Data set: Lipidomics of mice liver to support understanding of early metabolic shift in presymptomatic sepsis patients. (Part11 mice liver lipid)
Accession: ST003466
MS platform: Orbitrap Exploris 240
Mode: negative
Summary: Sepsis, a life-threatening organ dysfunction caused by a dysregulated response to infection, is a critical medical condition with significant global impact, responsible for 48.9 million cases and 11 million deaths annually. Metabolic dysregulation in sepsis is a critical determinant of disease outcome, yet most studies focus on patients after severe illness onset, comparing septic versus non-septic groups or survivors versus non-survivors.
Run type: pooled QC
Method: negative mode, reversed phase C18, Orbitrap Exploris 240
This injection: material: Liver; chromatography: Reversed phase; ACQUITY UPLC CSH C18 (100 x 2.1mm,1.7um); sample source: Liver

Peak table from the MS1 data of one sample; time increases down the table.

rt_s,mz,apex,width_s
166,547.092,1.9e5,5
166,341.049,3.5e5,27
167,670.028,4.9e5,5
167,219.845,3.2e5,25
167,221.025,3.2e5,29
167,659.999,2.5e5,5
167,680.057,2.4e5,3
168,210.950,1.0e6,28
168,256.955,9.1e5,28
168,493.242,3.7e5,27
168,299.002,3.0e5,27
169,221.842,2.3e5,26
172,759.023,4.1e5,9
172,738.100,3.3e5,3
172,771.128,2.4e5,2
173,1308.202,1.4e6,7
173,738.014,1.1e6,9
173,776.105,8.4e5,8
173,769.129,7.1e5,8
173,507.121,5.4e5,11
173,758.027,4.6e5,6
173,741.134,3.4e5,8
173,462.116,2.9e5,12
174,699.124,6.6e5,8
174,771.992,5.1e5,7
174,570.846,4.5e5,9
174,723.106,4.0e5,5
174,771.037,3.5e5,6
174,731.118,2.8e5,8
174,692.075,2.3e5,7
174,317.071,1.1e6,4
174,203.074,1.0e6,4
174,201.071,8.7e5,5
174,697.127,6.5e5,8
174,710.078,6.0e5,5
174,698.128,4.8e5,8
174,689.137,4.8e5,6
174,794.030,4.3e5,10
174,794.109,4.1e5,8
174,285.065,4.1e5,4
174,752.044,4.0e5,7
175,738.081,1.0e6,6
175,433.102,9.0e5,5
175,359.083,7.5e5,4
175,315.057,6.9e5,4
175,709.078,6.8e5,5
175,680.158,6.2e5,5
175,634.154,5.4e5,3
175,772.992,5.1e5,6
175,739.013,4.8e5,9
175,749.044,4.7e5,8
175,753.044,4.4e5,7
175,227.495,4.4e5,5
175,434.103,4.3e5,5
175,769.995,3.8e5,7
175,757.077,3.8e5,6
175,699.050,3.6e5,7
175,434.872,3.2e5,43
176,730.119,8.4e5,8
176,777.104,6.7e5,8
176,502.859,3.7e5,9
176,775.105,1.5e6,8
176,793.110,5.9e5,8
176,581.140,4.5e5,3
176,770.131,3.6e5,7
177,740.015,2.6e5,5
178,745.117,1.2e6,6
178,655.068,5.5e5,5
178,757.025,4.5e5,9
178,656.068,3.9e5,3
178,657.067,2.7e5,4
178,770.038,1.8e5,3
178,804.059,1.7e5,3
178,779.101,1.6e5,2
178,783.039,1.8e5,3
178,797.027,1.6e5,3
178,767.153,1.6e5,4
179,992.420,3.5e5,3
179,991.419,3.5e5,3
180,711.069,7.0e5,9
180,935.356,5.8e5,5
180,482.166,5.5e5,3
180,631.078,5.4e5,5
180,384.161,4.1e5,5
180,473.270,3.9e5,3
180,709.096,2.7e5,4
180,954.282,1.9e5,5
180,520.140,1.9e5,3
180,445.275,1.8e5,3
180,518.143,1.6e5,2
180,635.074,1.6e5,3
180,492.194,1.5e5,3
180,729.995,1.5e5,5
180,658.099,1.5e5,4
181,505.051,5.8e5,4
181,373.045,4.9e5,5
181,299.027,3.3e5,5
181,791.123,2.2e5,3
181,294.885,1.9e5,17
182,641.107,8.1e5,4
182,355.158,3.7e5,4
182,467.190,3.1e5,5
182,416.074,2.8e5,5
182,374.132,2.2e5,5
182,431.032,1.7e5,4
182,418.071,2.7e5,4
184,738.102,1.5e5,3
184,771.993,1.5e5,3
185,651.103,8.4e5,3
185,210.950,8.3e5,9
185,256.955,7.2e5,7
185,785.089,2.4e5,4
185,341.049,2.3e5,5
185,219.845,1.7e5,7
186,299.002,2.6e5,8
186,862.085,1.9e5,2
186,670.028,1.5e5,3
186,631.078,4.4e5,3
186,571.112,3.4e5,3
186,709.095,3.2e5,3
186,633.075,3.2e5,3
186,859.111,2.3e5,3
186,860.112,2.0e5,2
186,781.094,1.7e5,2
187,297.047,1.2e6,5
187,655.068,1.2e6,3
187,224.027,3.9e5,4
187,225.025,2.7e5,6
187,241.056,2.6e5,5
187,240.058,2.6e5,7
187,701.073,1.8e5,3
187,299.043,1.5e5,5
188,315.075,6.7e5,5
188,445.275,5.4e5,5
188,492.194,4.1e5,6
188,505.051,3.1e5,6
188,298.047,2.7e5,5
188,717.104,2.4e5,5
188,447.063,1.5e5,6
188,700.168,1.4e5,5
188,722.598,1.3e6,3
188,325.184,7.6e5,5
188,421.226,7.3e5,4
188,311.169,6.8e5,5
188,393.277,6.7e5,3
188,457.226,5.6e5,3
188,808.572,4.7e5,3
188,541.257,4.6e5,5
188,523.252,4.2e5,6
188,339.199,3.7e5,5
188,297.153,3.5e5,4
188,310.931,3.3e5,47
188,277.184,2.9e5,3
188,378.918,2.7e5,47
188,248.900,2.5e5,6
188,791.582,2.4e5,3
188,265.148,2.3e5,4
188,291.200,2.2e5,4
188,739.567,2.0e5,4
188,732.066,1.9e5,3
188,343.995,1.8e5,5
188,403.306,1.8e5,3
188,859.458,1.8e5,4
188,305.215,1.5e5,3
188,677.138,1.5e5,6
188,463.114,1.5e5,7
188,457.297,1.4e5,5
189,299.026,7.5e5,5
189,502.223,3.4e5,5
189,381.174,3.4e5,3
189,570.211,2.3e5,5
189,281.248,2.2e5,3
189,603.228,2.2e5,5
189,632.181,2.1e5,5
189,731.064,2.0e5,3
189,300.026,1.5e5,5
189,857.461,1.5e5,3
189,235.926,1.5e5,5
189,249.978,1.5e5,6
189,231.932,1.4e5,9
190,371.066,6.7e5,5
190,493.204,1.5e5,6
190,417.071,1.4e5,3
190,482.166,1.1e6,7
190,598.079,2.3e5,3
190,505.172,1.5e5,4
191,709.095,6.9e5,3
191,493.242,5.7e5,5
191,518.143,5.5e5,4
191,631.078,5.0e5,4
191,632.080,3.6e5,3
191,633.076,3.6e5,3
191,221.025,3.3e5,43
191,647.129,3.2e5,3
191,650.129,2.3e5,3
191,785.092,2.3e5,3
191,522.136,1.8e5,3
191,541.147,1.4e5,3
192,757.075,1.2e6,3
192,299.002,2.9e5,3
192,645.131,2.8e5,5
192,346.018,1.5e5,5
192,711.069,4.4e5,5
192,744.046,2.9e5,3
192,745.048,2.3e5,3
192,746.046,2.3e5,3
192,341.049,2.2e5,3
193,637.142,3.0e5,3
193,735.018,2.1e5,3
193,700.020,7.2e5,3
193,670.115,6.3e5,3
193,699.107,5.6e5,3
193,676.029,2.4e5,5
193,698.110,2.0e5,3
193,710.050,1.8e5,3
194,567.088,1.2e6,4
194,674.128,1.0e6,3
194,737.993,4.7e5,3
194,589.070,2.8e5,4
195,491.090,1.4e6,3
195,658.138,1.3e6,3
195,659.136,9.7e5,4
195,463.095,8.3e5,4
195,695.111,2.8e5,5
195,227.492,2.2e5,5
195,690.115,2.0e5,4
195,446.905,1.8e5,6
195,669.117,1.7e5,9
195,607.137,1.4e6,4
195,598.130,1.3e6,4
195,623.109,1.0e6,5
195,650.130,1.0e6,3
195,203.087,8.2e5,5
195,664.082,7.7e5,4
195,719.091,6.5e5,4
195,461.116,6.4e5,4
195,683.005,6.4e5,5
195,1124.188,5.9e5,3
195,201.071,5.4e5,5
195,625.030,5.1e5,4
195,684.006,4.9e5,4
195,203.074,4.6e5,4
195,513.072,4.3e5,4
195,685.003,4.2e5,5
195,446.044,3.3e5,3
195,861.338,2.2e5,4
195,227.496,2.1e5,5
195,620.057,2.1e5,5
195,635.028,1.5e5,4
195,620.152,1.4e5,5
196,649.130,1.3e6,4
196,663.995,1.2e6,5
196,701.084,7.8e5,5
196,618.058,4.5e5,4
196,606.140,3.5e5,5
196,668.032,3.2e5,5
196,619.058,3.1e5,5
196,722.008,2.8e5,5
196,658.003,2.8e5,5
196,730.039,2.0e5,5
196,709.019,1.8e5,5
196,576.863,1.6e5,33
196,889.369,1.4e5,3
197,595.101,5.1e5,4
197,693.034,5.1e5,5
197,829.133,4.0e5,5
197,596.102,3.5e5,3
197,720.010,3.5e5,5
197,721.011,3.2e5,2
197,831.133,1.9e5,3
197,736.017,4.5e5,6
197,745.118,4.4e5,4
197,645.130,4.0e5,4
197,747.116,2.9e5,3
197,729.120,2.6e5,5
197,861.085,2.4e5,3
197,863.086,1.7e5,3
197,712.071,1.4e5,3
198,746.046,2.8e5,5
198,786.091,1.9e5,7
199,210.950,8.4e5,25
199,641.107,5.4e5,3
199,731.066,3.1e5,3
199,346.018,1.6e5,24
200,697.108,3.5e5,4
200,717.104,3.2e5,3
200,757.076,2.8e5,3
200,785.090,2.6e5,6
200,671.098,2.0e5,3
200,937.087,1.5e5,4
200,204.974,1.4e5,24
201,681.078,8.0e5,3
201,256.955,7.4e5,26
201,787.065,3.1e5,3
201,299.002,2.7e5,26
203,341.049,2.9e5,24
203,875.137,1.6e5,3
205,630.007,2.0e5,3
205,640.036,1.5e5,4
206,734.019,5.7e5,4
206,645.131,5.2e5,3
206,297.047,5.1e5,4
206,373.045,3.4e5,4
206,754.076,3.3e5,3
207,567.088,1.4e6,3
207,674.128,1.4e6,4
207,202.079,1.2e6,4
207,657.137,1.1e6,4
207,744.047,8.3e5,4
207,756.053,7.3e5,4
207,739.992,6.2e5,4
207,593.120,4.2e5,5
207,589.070,3.5e5,3
207,203.087,3.2e5,4
207,699.105,2.9e5,5
207,738.099,1.7e5,5
207,1277.187,1.4e5,3
207,711.070,7.1e5,4
207,595.100,6.7e5,4
207,641.106,4.7e5,4
207,670.116,3.6e5,4
207,759.003,3.1e5,3
207,740.077,2.9e5,4
207,795.087,2.4e5,4
207,631.078,2.3e5,4
207,769.031,2.2e5,4
207,709.096,2.1e5,3
207,777.081,1.9e5,4
207,683.134,1.8e5,3
207,633.075,1.7e5,4
207,632.078,1.6e5,3
207,701.027,1.6e5,4
207,639.127,1.4e5,4
210,785.090,5.8e5,5
211,221.842,1.9e5,24
211,759.986,1.5e5,3
211,741.063,8.9e5,3
211,671.098,6.0e5,4
211,707.076,4.6e5,4
213,695.130,1.6e5,3
214,727.124,3.9e5,5
214,689.974,2.5e5,4
214,653.080,2.4e5,3
214,700.002,2.1e5,4
214,744.048,1.6e5,4
215,219.845,2.5e5,14
215,935.105,1.5e5,5
216,621.111,1.4e6,4
216,593.117,1.7e5,7
216,630.007,1.6e5,7
218,786.090,2.9e5,5
223,829.098,1.0e6,5
223,521.081,5.3e5,5
223,825.061,4.4e5,6
224,747.169,1.2e6,5
224,812.033,1.1e6,12
224,763.156,9.8e5,5
224,242.943,8.2e5,143
224,851.122,7.9e5,8
224,433.102,7.6e5,4
224,867.128,7.3e5,7
224,826.063,6.1e5,5
224,845.057,5.9e5,6
224,813.101,5.4e5,6
224,227.495,4.6e5,5
224,844.059,4.1e5,5
224,461.116,3.4e5,7
224,1458.240,1.4e6,7
224,299.044,1.4e6,4
224,754.178,1.3e6,4
224,507.121,1.2e6,4
224,849.123,1.2e6,7
224,201.071,1.1e6,5
224,317.072,1.1e6,3
224,203.074,1.1e6,5
224,1456.240,1.0e6,5
224,764.156,9.5e5,5
224,765.154,8.5e5,5
224,783.095,7.8e5,4
224,784.097,6.7e5,4
224,831.045,6.6e5,11
224,522.081,5.8e5,5
224,827.063,5.6e5,5
224,790.175,5.0e5,5
224,822.062,4.6e5,11
224,841.173,4.6e5,5
224,833.042,4.2e5,14
225,829.058,7.3e5,5
225,773.142,4.8e5,8
225,771.147,4.7e5,8
225,359.084,3.0e5,5
226,445.084,1.0e6,5
226,828.096,9.5e5,9
226,812.104,7.6e5,5
226,391.092,5.1e5,5
226,565.109,9.7e5,4
226,850.124,7.8e5,8
227,868.050,2.9e5,5
227,805.139,2.5e5,5
228,645.130,1.4e6,4
